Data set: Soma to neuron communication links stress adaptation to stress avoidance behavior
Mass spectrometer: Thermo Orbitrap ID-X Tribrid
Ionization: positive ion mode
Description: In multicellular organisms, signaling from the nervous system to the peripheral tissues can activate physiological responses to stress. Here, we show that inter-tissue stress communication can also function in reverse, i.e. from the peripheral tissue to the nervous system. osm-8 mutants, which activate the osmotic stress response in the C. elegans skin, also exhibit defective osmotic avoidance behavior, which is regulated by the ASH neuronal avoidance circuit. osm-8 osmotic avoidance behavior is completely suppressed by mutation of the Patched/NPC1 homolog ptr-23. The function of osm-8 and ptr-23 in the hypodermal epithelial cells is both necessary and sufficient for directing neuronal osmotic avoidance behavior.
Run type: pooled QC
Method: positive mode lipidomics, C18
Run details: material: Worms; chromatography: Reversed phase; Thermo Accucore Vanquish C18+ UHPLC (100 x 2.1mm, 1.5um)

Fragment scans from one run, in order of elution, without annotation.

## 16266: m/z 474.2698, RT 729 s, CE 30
81.8902;100 88.1117;88 241.1070;86 350.3509;77 440.0526;83

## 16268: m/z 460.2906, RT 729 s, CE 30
88.1116;91 159.0654;100 169.1015;54 289.2005;49

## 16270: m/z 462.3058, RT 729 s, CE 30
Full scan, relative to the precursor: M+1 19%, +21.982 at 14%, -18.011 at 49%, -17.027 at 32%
53.9215;72 55.4802;65 70.7446;69 88.1118;100 90.0081;57 94.7181;70 98.5263;65 151.6984;81

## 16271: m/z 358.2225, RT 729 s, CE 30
53.0236;65 88.1120;100 156.8270;62 184.1719;60 195.9440;48

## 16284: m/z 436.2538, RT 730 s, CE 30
149.0236;100 167.0339;44 189.8180;26 194.8977;25

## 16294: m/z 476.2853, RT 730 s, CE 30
54.9300;79 88.1124;100 146.1531;75 215.9097;86 284.8676;75

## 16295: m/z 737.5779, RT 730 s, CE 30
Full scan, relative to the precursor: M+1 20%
135.0677;5 184.0730;100 185.0762;30 186.0777;33

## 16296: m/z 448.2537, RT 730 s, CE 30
70.9580;26 88.1121;100 130.9720;24 237.9505;25 353.3312;30 433.4274;27

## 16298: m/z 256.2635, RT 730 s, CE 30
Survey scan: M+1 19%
99.3838;20 101.3581;18 160.5609;19 227.1714;17 256.2638;100

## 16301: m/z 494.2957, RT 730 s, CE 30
59.0605;79 317.6977;100 446.9520;80 473.7142;91

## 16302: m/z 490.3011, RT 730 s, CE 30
88.1119;100 99.0437;56 109.9570;55 113.0590;62 136.9283;73 188.7939;62 222.0106;62 458.2879;63

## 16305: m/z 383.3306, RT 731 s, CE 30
78.3119;19 84.5917;18 192.0771;17 383.3313;100

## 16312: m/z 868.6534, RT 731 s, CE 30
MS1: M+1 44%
184.0730;100 187.6436;3 240.0583;3 810.5973;7

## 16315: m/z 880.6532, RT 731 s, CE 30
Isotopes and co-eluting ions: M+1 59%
105.0688;5 184.0731;100 242.7912;5 323.2433;5 341.3039;8 611.5288;5 625.5200;22

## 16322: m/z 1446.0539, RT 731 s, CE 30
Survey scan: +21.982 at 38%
454.1237;17 483.8028;14 563.5004;69 601.5176;100 1314.7091;17

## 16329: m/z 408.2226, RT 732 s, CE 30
53.7626;98 60.0559;100 190.1271;95

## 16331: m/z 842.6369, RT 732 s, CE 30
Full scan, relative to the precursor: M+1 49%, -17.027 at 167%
96.8391;11 103.0785;10 184.0729;100 214.1170;11 261.3435;10

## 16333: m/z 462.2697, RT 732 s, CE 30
75.2774;68 88.1122;100 120.0758;61 202.6808;62 395.4728;68

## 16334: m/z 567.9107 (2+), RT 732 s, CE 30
120.4041;28 123.1172;70 190.4927;35 284.1857;39 290.3557;30 303.0575;25 311.2918;28 367.3073;32 368.3532;100 467.8568;29 468.3607;67 485.2870;33 567.9108;82

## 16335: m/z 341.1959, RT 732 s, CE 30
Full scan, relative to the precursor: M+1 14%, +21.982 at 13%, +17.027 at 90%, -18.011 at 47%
130.3781;94 254.0154;93 288.9133;100

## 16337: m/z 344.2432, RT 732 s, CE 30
55.8906;60 72.9070;60 88.1123;100 226.1603;74

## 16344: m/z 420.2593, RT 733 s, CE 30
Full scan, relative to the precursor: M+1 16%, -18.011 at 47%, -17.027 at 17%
78.9830;100 80.9192;95 231.0057;94 272.2418;83

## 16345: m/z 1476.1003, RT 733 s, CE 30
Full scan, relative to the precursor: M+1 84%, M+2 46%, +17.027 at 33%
184.0732;100 208.0743;6 512.1923;6 652.1895;6 772.5867;10

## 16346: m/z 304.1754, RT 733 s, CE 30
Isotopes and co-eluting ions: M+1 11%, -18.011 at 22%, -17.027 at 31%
51.4839;83 52.8531;94 58.7565;78 58.7723;79 93.1126;100

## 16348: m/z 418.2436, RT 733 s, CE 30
83.0854;40 88.1119;100 107.9100;42 140.1118;48 210.0393;42 402.2450;46

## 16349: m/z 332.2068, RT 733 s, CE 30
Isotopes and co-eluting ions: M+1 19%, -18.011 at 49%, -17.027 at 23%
88.1117;100 149.0802;75 169.0859;93 185.1161;76

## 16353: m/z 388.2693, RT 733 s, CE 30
88.1119;100 111.7924;31 287.3835;29 336.1992;29

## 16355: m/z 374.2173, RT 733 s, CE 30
88.1119;100 104.8647;80 121.0662;72 183.1093;79

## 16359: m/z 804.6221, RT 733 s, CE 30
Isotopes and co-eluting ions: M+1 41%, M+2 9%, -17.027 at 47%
90.8819;3 165.8308;4 184.0733;100 263.2034;3 384.2831;3 605.3450;4 742.0332;3 746.5741;6

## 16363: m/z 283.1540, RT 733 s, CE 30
55.9839;100 110.9971;64 232.8538;68 236.2255;69

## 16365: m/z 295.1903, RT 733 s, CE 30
65.9244;82 167.2025;100 202.7811;99

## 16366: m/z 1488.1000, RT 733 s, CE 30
184.0731;100 210.2387;5 305.2769;4 331.2109;4 714.8253;4 746.5700;5 1066.3143;4 1126.7841;4 1178.6023;5

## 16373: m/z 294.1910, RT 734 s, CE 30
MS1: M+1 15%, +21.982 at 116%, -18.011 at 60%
52.8590;86 55.7791;97 77.8095;85 146.3096;93 172.4065;100 274.8320;79

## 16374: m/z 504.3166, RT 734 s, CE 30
59.0601;68 88.1121;100 191.9740;46 331.0730;43 388.6735;44

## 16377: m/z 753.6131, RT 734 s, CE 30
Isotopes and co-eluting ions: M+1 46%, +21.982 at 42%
184.0731;100 613.5175;8

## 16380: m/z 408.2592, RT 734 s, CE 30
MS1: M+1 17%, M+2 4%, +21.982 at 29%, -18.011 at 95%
59.0159;74 207.5687;92 210.5744;100 257.8147;86 298.2108;89 316.4010;90

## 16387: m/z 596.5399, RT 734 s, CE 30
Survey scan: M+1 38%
162.6250;88 244.4987;83 404.6918;100 467.5625;91

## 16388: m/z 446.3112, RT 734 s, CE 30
87.0769;32 88.1119;100 337.9026;28 382.7820;30 386.9230;26

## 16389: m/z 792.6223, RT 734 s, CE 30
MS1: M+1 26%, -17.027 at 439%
84.0811;14 184.0731;100 402.2234;14 651.5432;16

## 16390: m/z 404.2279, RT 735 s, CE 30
88.1120;100 97.0648;36 173.8938;40 369.7276;34 382.7070;39

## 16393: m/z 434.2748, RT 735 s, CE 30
56.7192;72 59.0602;99 88.1122;100 317.5361;62 324.5927;68

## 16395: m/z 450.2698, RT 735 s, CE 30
59.0604;57 82.9063;44 88.1119;100 113.0601;47 356.8854;47

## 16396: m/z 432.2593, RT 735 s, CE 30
53.1275;18 55.6587;18 57.5142;20 68.2875;22 88.1116;100 90.3576;18 95.4863;19 152.3839;19 179.9624;21 391.5943;19

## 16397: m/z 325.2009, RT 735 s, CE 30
70.4277;89 98.1391;85 263.5517;100

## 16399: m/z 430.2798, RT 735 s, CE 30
50.5604;35 53.9180;38 57.2324;40 68.7511;36 88.1119;100 132.0822;33 138.6479;36 149.5260;42

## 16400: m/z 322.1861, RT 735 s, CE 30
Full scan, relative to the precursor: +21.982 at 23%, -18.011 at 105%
118.1162;100 123.1506;97 154.2020;91 210.0311;92

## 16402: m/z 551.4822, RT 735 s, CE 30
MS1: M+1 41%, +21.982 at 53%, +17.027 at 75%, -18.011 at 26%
88.1119;96 95.0856;97 119.9482;81 188.9127;100 215.0862;75 249.0288;85

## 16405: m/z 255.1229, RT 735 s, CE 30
67.2954;84 99.6139;87 136.6563;88 167.1072;100

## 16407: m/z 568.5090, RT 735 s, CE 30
72.0211;83 340.7891;74 368.3480;88 419.2476;67 467.8557;100

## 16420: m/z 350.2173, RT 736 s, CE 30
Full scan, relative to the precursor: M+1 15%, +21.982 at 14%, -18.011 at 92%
51.2916;91 86.9719;82 134.7406;100 213.7756;94 231.3005;85

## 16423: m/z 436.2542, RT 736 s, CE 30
79.3462;17 112.8158;19 149.0224;100 244.4588;23 272.2791;21

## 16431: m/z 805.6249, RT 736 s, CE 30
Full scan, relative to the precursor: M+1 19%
146.9821;7 184.0732;100 185.0765;14 375.1175;5 623.3726;6 623.5040;14

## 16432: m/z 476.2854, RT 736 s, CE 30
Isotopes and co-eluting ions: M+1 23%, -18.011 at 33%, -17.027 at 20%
80.9352;84 93.8826;100 97.0645;91 133.1582;85 196.0195;88

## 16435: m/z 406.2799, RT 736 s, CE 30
51.5020;92 87.8068;96 110.5795;94 125.6552;100 326.7132;100

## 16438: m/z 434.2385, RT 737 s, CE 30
50.2495;65 55.3567;67 62.3946;83 62.9462;71 66.8915;56 74.2673;61 88.1125;100 136.5432;58

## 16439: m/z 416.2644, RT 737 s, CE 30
56.9426;47 80.0882;62 82.9916;46 88.1120;100 95.9473;46 130.9432;46 205.9826;50

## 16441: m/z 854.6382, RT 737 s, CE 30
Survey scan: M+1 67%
184.0735;100 189.8738;23 192.9936;20 504.3484;24

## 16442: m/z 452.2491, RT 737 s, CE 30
70.3008;100 85.8156;94 86.1648;82 101.6670;85 179.1782;81 417.2839;93

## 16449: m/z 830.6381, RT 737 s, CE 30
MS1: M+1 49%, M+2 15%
184.0731;100 772.5854;7

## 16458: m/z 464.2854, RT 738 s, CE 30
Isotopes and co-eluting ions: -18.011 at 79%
91.9437;93 343.7871;92 346.7719;100 383.3128;97

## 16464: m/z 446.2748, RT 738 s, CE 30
63.0310;78 173.9878;100 219.2472;77 273.1990;70 283.8439;73

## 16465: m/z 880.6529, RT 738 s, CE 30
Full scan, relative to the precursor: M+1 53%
96.0993;16 184.0741;100 272.4993;20 554.2460;17

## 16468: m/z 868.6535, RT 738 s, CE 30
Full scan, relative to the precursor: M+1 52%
91.8853;18 184.0740;100 185.0960;19 192.0067;16 326.9166;15 481.9535;18

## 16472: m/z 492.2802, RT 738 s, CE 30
79.0984;91 104.1196;96 149.8285;88 181.2229;94 234.2798;93 247.2807;100

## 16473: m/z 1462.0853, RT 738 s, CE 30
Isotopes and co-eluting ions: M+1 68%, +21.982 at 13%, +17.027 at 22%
184.0731;100 197.1138;5 199.8190;6 283.3428;7 746.5694;17 807.5304;6

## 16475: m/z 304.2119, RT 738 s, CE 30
60.9367;90 67.0529;89 82.0024;96 87.9700;89 90.8626;89 124.0295;88 155.9688;95 164.8848;91 186.1202;92 196.8346;94 212.7899;100 224.8721;88 234.0633;89 261.2289;90

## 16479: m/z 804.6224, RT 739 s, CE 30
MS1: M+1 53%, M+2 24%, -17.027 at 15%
184.0733;100 392.7544;7 561.6287;6 746.5660;6

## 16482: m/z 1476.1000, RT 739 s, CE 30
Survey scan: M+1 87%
184.0731;100 185.0770;7 772.5837;6 773.5961;5

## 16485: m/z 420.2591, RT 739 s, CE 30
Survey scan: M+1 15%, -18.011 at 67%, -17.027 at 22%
75.7646;79 78.3224;93 94.7859;88 97.0650;100 131.9235;85 381.6917;97

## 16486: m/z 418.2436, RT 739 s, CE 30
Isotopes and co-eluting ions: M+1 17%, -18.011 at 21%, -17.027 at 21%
65.2813;63 88.1120;100 96.2942;54 129.1926;71 134.8681;56 252.3324;51

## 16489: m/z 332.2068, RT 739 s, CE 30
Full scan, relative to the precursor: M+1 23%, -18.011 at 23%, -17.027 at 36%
67.9123;95 97.1763;100 97.7897;85 102.7351;88 174.6395;93

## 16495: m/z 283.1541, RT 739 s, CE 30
55.2867;95 69.3283;100 108.7535;100 138.5363;99 248.3946;95

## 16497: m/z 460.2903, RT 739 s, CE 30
60.6625;90 67.9711;90 101.6169;78 114.5455;83 139.3994;74 311.0231;79 383.3157;100

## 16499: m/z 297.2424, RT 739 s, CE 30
55.1131;100 64.7307;75 72.9332;73 94.2507;87 110.9278;91 111.7278;81

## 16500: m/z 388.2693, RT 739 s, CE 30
58.1488;62 58.7005;70 88.1119;100 173.9301;79 174.6558;75

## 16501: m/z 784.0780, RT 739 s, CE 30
86.0962;5 146.9817;5 184.0731;100

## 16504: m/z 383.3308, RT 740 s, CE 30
71.9730;24 88.0567;25 212.9103;21 247.2434;24 383.3297;100

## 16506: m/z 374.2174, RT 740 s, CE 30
53.8489;86 54.6879;100 104.0369;98 161.2848;88 203.8640;86

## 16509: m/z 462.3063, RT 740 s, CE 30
50.9721;88 66.1801;78 154.4104;96 154.9612;91 340.9399;100 406.5409;94

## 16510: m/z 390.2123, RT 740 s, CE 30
76.7834;14 78.6994;15 85.7912;15 90.1548;15 123.5061;14 149.0226;100 192.8649;15

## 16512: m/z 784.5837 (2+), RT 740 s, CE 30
184.0733;100 784.5846;5

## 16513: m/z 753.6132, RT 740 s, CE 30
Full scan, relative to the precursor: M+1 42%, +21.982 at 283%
184.0731;100 613.5179;9

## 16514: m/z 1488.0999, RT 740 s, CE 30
184.0731;100 185.0763;7 772.5867;7 773.5881;7

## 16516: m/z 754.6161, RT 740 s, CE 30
81.0700;4 95.0854;6 121.1012;3 184.0732;100 185.0764;14 613.5182;51 614.5209;10

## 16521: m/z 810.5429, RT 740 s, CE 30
86.0962;4 162.9554;4 184.0732;100

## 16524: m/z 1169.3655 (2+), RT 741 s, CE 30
184.0731;100 198.0884;3 209.6216;4 490.3275;4 504.3466;13 589.5197;7 611.5018;17 612.5123;7 706.1155;3 735.4984;17 736.5067;3 772.5896;13 794.5673;35 795.5687;11

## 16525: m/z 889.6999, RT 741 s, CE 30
184.0730;100 267.8332;4 300.0158;9 301.0134;11 302.0109;6 490.3297;7 504.3451;13 772.5937;8 830.0932;4

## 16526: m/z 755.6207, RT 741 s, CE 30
95.0856;6 184.0728;100 185.0772;21 186.0787;14 300.1617;5 388.9681;4 521.4304;5 537.1409;5 613.5222;9 614.5220;95 615.5232;10

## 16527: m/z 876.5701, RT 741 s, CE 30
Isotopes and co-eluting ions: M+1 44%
109.8871;26 146.9820;73 184.0741;54 410.3159;25 589.5236;40 611.4990;100 735.4968;87 794.5655;91

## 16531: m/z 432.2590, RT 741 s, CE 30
64.0922;94 88.1117;100 150.8690;93 301.7067;100 349.8256;94 356.2094;88

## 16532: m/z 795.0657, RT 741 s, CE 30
86.0963;20 95.0853;4 146.9816;100 467.2533;3 589.5187;26 590.5225;11 611.5005;50 612.5039;20 735.4926;25 736.4971;12
